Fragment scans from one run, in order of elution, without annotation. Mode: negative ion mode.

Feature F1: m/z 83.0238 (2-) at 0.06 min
53.8331=5
56.0559=4
61.2511=5
62.1827=7
62.5878=5
65.5463=5
71.2152=4
78.3841=9
83.0238=100
84.7037=5

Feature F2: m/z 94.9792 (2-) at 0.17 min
76.9687=80
94.9793=100

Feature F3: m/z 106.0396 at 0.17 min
64.0180=20
65.0132=19
69.0368=5
72.9227=4
106.0398=100

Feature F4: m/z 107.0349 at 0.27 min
64.0055=4
65.0132=100
66.0086=10
107.0351=69

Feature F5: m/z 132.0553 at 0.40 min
67.0290=87
81.0451=20
91.0289=100
105.0445=24
132.0551=98

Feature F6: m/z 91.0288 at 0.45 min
50.0025=45
64.0180=15
69.9188=14
91.0288=100

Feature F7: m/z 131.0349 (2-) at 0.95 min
61.3838=9
62.3183=8
62.7505=11
65.0133=40
69.3512=10
78.3825=10
88.4850=9
89.0132=79
90.0082=19
131.0349=100

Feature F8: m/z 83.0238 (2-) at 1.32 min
59.0940=3
60.0823=4
61.1198=3
62.2331=5
78.3852=5
83.0238=100
84.7077=6
87.5213=4
88.4898=6
91.2357=4

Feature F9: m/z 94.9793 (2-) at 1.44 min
76.9688=85
94.9793=100

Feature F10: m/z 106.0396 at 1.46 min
59.9892=1
64.0180=19
65.0132=22
69.9167=1
106.0397=100

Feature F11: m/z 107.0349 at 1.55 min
64.0055=3
65.0132=100
66.0084=11
107.0351=63

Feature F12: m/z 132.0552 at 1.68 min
65.0132=23
67.0291=83
69.9174=24
91.0288=68
105.0444=24
132.0551=100

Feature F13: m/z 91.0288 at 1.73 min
50.0023=52
64.0179=9
69.8900=8
91.0289=100

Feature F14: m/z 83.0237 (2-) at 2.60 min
62.2328=8
62.8611=5
65.6925=5
68.4096=5
69.9176=7
78.3849=7
83.0238=100
84.7030=6
84.7079=6
88.4890=6

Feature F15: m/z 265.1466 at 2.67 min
79.9561=6
96.9587=54
265.1469=100

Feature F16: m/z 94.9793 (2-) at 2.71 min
76.9688=81
94.9793=100

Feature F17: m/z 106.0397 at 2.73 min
64.0180=20
65.0133=23
69.9158=3
106.0398=100

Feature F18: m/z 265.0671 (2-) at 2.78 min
79.9561=12
95.9510=3
96.9588=100

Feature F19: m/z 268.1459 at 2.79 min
81.9519=4
96.9589=2
98.9543=48
98.9626=10
212.8925=4
268.1469=100

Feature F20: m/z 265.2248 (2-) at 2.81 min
79.9561=13
95.9510=3
96.9588=100

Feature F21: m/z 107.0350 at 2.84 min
65.0133=100
66.0086=11
107.0353=68

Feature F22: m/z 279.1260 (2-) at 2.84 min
79.9560=7
96.9588=60
211.8923=3
279.1265=100

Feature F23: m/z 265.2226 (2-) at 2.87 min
79.9561=13
96.9588=100

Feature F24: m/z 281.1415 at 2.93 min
79.9561=5
96.9588=47
281.1418=100

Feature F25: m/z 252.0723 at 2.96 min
79.9561=100
188.1102=16
213.2519=4
252.0726=75

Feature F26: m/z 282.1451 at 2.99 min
59.0723=2
67.0312=2
69.8914=2
69.9159=3
79.9558=4
91.9853=3
96.9589=48
97.9588=3
216.1579=7
282.1451=100

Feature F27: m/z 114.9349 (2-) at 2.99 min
60.4687=4
62.2338=5
63.1366=4
63.5526=4
64.8243=4
78.3549=5
78.3857=7
81.5451=4
88.4876=5
114.9350=100

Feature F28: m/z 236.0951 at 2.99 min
63.9611=22
79.9561=100
116.0532=7
126.1274=6
148.0517=25
172.1330=19
176.0837=7
177.0907=31
192.1145=23
218.0955=9

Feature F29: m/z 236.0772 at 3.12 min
63.9612=100
116.0526=30
188.1104=27

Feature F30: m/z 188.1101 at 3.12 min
59.9900=1
60.9741=2
100.0752=1
124.1117=1
126.1275=10
160.1152=8
170.1176=4
188.1103=100

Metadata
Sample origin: Mus musculus
Instrument: Thermo Q Exactive Orbitrap
Health: oxygen-induced retinopathy
Strain: C57BL/6J
Material: retina
Time: postnatal day 17
Treatment: vehicle (PBS)
Run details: chromatography: HILIC; SeQuant ZIC-pHILIC (150 x 2.1mm, 5um)
Dataset: Exogenous L-serine supply protects against retinopathy of prematurity in a murine model
